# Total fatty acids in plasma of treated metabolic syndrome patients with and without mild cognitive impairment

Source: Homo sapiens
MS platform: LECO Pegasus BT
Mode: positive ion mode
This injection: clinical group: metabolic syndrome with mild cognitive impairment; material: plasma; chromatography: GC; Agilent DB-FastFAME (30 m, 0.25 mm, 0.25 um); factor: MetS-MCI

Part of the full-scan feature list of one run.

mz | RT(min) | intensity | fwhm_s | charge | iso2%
74.016 | 8.37 | 1.3e2 | 173 | - | -
74.036 | 13.66 | 2.8e4 | 122 | - | -
67.042 | 14.00 | 1.9e2 | 27 | - | -
79.054 | 18.93 | 3.6e3 | 40 | - | -
